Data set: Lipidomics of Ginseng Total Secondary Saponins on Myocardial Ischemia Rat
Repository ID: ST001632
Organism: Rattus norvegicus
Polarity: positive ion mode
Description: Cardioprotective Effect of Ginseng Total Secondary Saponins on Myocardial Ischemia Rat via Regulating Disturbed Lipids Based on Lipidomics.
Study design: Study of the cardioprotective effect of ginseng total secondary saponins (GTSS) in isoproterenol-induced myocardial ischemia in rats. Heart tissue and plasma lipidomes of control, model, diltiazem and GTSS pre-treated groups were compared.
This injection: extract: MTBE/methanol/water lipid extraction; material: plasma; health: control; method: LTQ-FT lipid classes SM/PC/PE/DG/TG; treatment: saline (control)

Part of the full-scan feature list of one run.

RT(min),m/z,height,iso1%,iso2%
15.96,680.515,4.5e4,-,-
15.98,702.497,5.1e4,23,-
15.99,896.718,1.3e4,-,-
16.01,809.622,9.4e3,-,-
16.02,952.833,4.2e4,64,-
16.02,932.776,9.2e3,-,-
16.10,810.601,1.3e4,-,-
16.11,696.538,1.0e4,-,-
16.11,867.741,9.9e3,-,-
16.13,701.493,1.5e5,-,-
16.13,862.786,1.3e5,58,15
16.13,888.801,1.1e5,68,21
16.13,836.770,4.9e4,56,-
16.13,810.754,2.6e4,-,-
16.13,914.818,2.3e4,53,-
16.13,921.731,1.8e4,53,-
16.13,906.760,1.5e4,-,-
16.13,690.618,7.9e3,-,-
16.15,926.817,2.1e5,67,21
16.15,786.601,8.8e3,-,-
16.19,931.772,1.7e4,-,-
16.19,903.809,1.0e4,-,-
16.19,947.746,9.1e3,-,-
16.21,811.605,9.0e3,-,-
16.22,978.848,7.2e3,-,-
16.24,588.410,1.5e4,-,-
16.25,921.774,1.1e4,-,-
16.25,897.775,8.6e3,-,-
16.25,880.744,6.4e3,-,-
16.30,934.858,1.5e4,-,-
16.42,824.770,6.2e4,-,-
16.44,876.801,1.8e6,64,19
16.44,850.785,5.2e5,55,13
16.44,902.817,4.8e5,66,-
16.44,881.757,6.2e4,-,-
16.44,825.774,6.0e4,-,-
16.44,882.760,5.9e4,-,-
16.44,438.400,4.4e4,-,-
16.44,577.520,2.6e4,-,-
16.44,953.827,2.4e4,-,-
16.45,927.812,1.1e5,-,-
16.45,928.832,8.7e4,79,-
16.47,907.773,2.9e4,-,-
16.48,904.823,9.6e4,-,-
16.48,897.729,3.2e4,-,-
16.52,898.785,1.1e4,-,-
16.53,566.427,1.4e4,-,-
16.61,873.773,1.5e4,-,-
16.61,900.802,8.7e3,-,-
16.61,897.774,7.0e3,-,-
16.69,936.875,2.4e4,67,-
16.69,899.789,7.3e3,-,-
16.69,923.862,5.4e3,-,-
16.72,890.817,5.9e4,64,21
16.72,864.802,4.3e4,-,-
16.72,838.786,2.9e4,61,-
16.72,916.833,2.4e4,78,-
16.72,896.770,8.3e3,-,-
16.72,866.808,8.2e3,-,-
16.75,954.849,1.9e4,81,-
16.75,703.500,8.2e3,-,-
16.75,901.804,6.4e3,-,-
16.77,865.805,2.4e4,-,-
16.77,588.410,1.7e4,-,-
16.77,758.569,1.0e4,-,-
16.77,922.787,9.1e3,-,-
16.77,786.601,8.8e3,-,-
16.78,1006.881,6.3e3,95,-
16.78,846.755,4.8e3,-,-
16.80,870.756,4.6e3,-,-
16.83,681.519,6.1e3,-,-
16.85,872.770,2.5e4,-,-
16.89,920.770,1.3e4,-,-
16.89,923.790,6.3e3,-,-
16.89,849.773,5.7e3,-,-
16.89,879.743,5.6e3,-,-
16.96,848.770,9.4e3,-,-
17.00,899.790,5.4e3,-,-
17.02,936.874,3.9e4,62,-
17.02,956.865,2.5e4,76,-
17.02,632.634,1.3e4,-,-
17.02,935.803,9.1e3,-,-
17.02,703.501,7.6e3,-,-
17.05,930.848,7.5e4,67,22
17.07,904.833,1.6e5,72,21
17.07,909.788,1.8e4,37,-
17.07,921.774,8.7e3,-,-
17.07,936.804,4.6e3,-,-
17.08,883.773,1.7e4,69,-
17.10,878.817,1.9e5,61,20
17.10,982.880,1.0e4,-,-
17.10,904.793,5.6e3,-,-
17.11,852.801,8.9e4,61,-
17.11,899.745,9.6e3,-,-
17.11,925.761,8.7e3,-,-
17.16,809.622,7.8e3,-,-
17.18,896.770,7.3e3,-,-
17.26,901.805,5.4e3,-,-
17.26,787.604,4.7e3,-,-
17.32,759.573,4.5e3,-,-
17.34,782.569,9.4e3,-,-
17.34,945.868,7.3e3,-,-
17.34,848.771,6.1e3,-,-
17.34,923.788,4.3e3,-,-
17.35,806.570,5.6e3,-,-
17.35,876.787,4.5e3,-,-
17.39,892.833,1.9e4,75,-
17.40,918.848,2.5e4,53,-
17.40,944.864,1.3e4,-,-
17.40,783.572,4.6e3,-,-
17.42,866.817,1.3e4,63,-
17.42,970.880,5.6e3,-,-
17.43,849.773,5.1e3,-,-
17.45,956.865,8.4e3,69,-
17.47,982.880,1.6e4,72,-
17.47,811.604,8.4e3,-,-
17.47,921.774,6.3e3,-,-
17.48,425.215,9.2e3,-,-
17.50,922.787,9.0e3,-,-
17.50,971.883,4.5e3,-,-
17.51,413.266,5.4e3,-,-
17.56,1008.896,6.8e3,-,-
17.56,681.518,4.6e3,-,-
17.60,803.543,5.5e3,-,-
17.63,759.573,4.5e3,-,-
17.74,932.864,5.0e4,59,21
17.76,906.849,4.9e4,63,21
17.76,958.880,4.1e4,77,25
17.76,984.896,1.6e4,-,-
17.82,880.833,4.0e4,61,18
17.82,985.899,1.2e4,40,-
17.88,425.215,7.8e3,-,-
17.88,922.787,5.2e3,-,-
18.08,809.622,7.4e3,-,-
18.08,890.854,4.4e3,-,-
18.11,920.865,1.5e4,64,-
18.13,972.896,9.4e3,57,-
18.16,894.849,9.1e3,-,-
18.16,1011.915,6.2e3,-,-
18.19,946.880,1.7e4,68,-
18.21,895.852,5.6e3,-,-
18.21,589.413,5.4e3,-,-
18.24,984.895,9.0e3,75,-
18.24,1010.912,8.4e3,-,-
18.24,759.573,4.8e3,-,-
18.29,413.266,6.2e3,-,-
18.29,897.774,4.9e3,-,-
18.39,809.622,6.9e3,-,-
18.39,703.500,4.2e3,-,-
18.44,783.572,4.8e3,-,-
18.44,403.233,4.1e3,-,-
18.49,935.883,2.1e4,36,-
18.49,988.918,7.3e3,-,-
18.49,475.325,4.8e3,-,-
18.54,960.896,4.1e4,65,25
18.54,934.880,3.2e4,-,-
18.54,986.912,3.0e4,78,-
18.54,425.215,1.1e4,-,-
18.54,1012.928,9.9e3,83,-
18.55,908.864,1.9e4,59,-
18.77,759.573,4.7e3,-,-
18.88,589.413,5.7e3,-,-
18.95,974.911,1.3e4,68,-
18.95,948.895,1.2e4,64,-
18.95,922.880,9.7e3,61,-
19.19,425.215,1.1e4,-,-
19.19,475.325,5.3e3,-,-
19.29,1014.943,1.2e4,62,-
19.31,962.912,2.8e4,-,-
19.31,988.927,2.3e4,79,27
19.31,964.919,6.6e3,-,-
19.36,963.915,1.5e4,-,-
19.42,936.896,1.0e4,85,-
19.49,413.266,6.4e3,-,-
19.62,759.574,4.6e3,-,-
19.72,1002.944,4.3e3,-,-
19.80,950.911,7.0e3,54,-
19.80,976.927,6.7e3,58,-
19.80,922.788,4.2e3,-,-
19.82,681.519,5.7e3,-,-
19.85,783.572,4.2e3,-,-
19.97,806.569,4.6e3,-,-
19.98,413.266,6.2e3,-,-
20.12,425.215,9.8e3,-,-
20.12,1016.959,7.7e3,-,-
20.17,990.943,1.0e4,88,-
20.22,964.927,7.8e3,-,-
20.22,1017.962,5.7e3,-,-
20.27,425.215,9.7e3,-,-
20.28,965.930,4.6e3,-,-
20.47,921.774,4.9e3,-,-
20.55,425.215,1.1e4,-,-
20.56,806.569,4.7e3,-,-
20.73,896.771,4.7e3,-,-
21.08,783.572,4.1e3,-,-
21.36,803.543,6.0e3,46,-
21.48,681.518,4.8e3,-,-
21.56,783.572,4.4e3,-,-
21.81,759.572,5.0e3,-,-
21.93,897.775,4.1e3,65,-
21.95,794.602,4.8e3,-,-
22.66,413.266,6.9e3,-,-
22.76,425.215,1.1e4,-,-
23.15,804.545,4.1e3,-,-
23.30,896.770,4.2e3,-,-
23.43,806.569,4.8e3,-,-
23.46,804.547,4.6e3,-,-
23.51,425.215,1.1e4,-,-
23.65,425.215,1.4e4,21,-
23.73,681.518,4.4e3,-,-
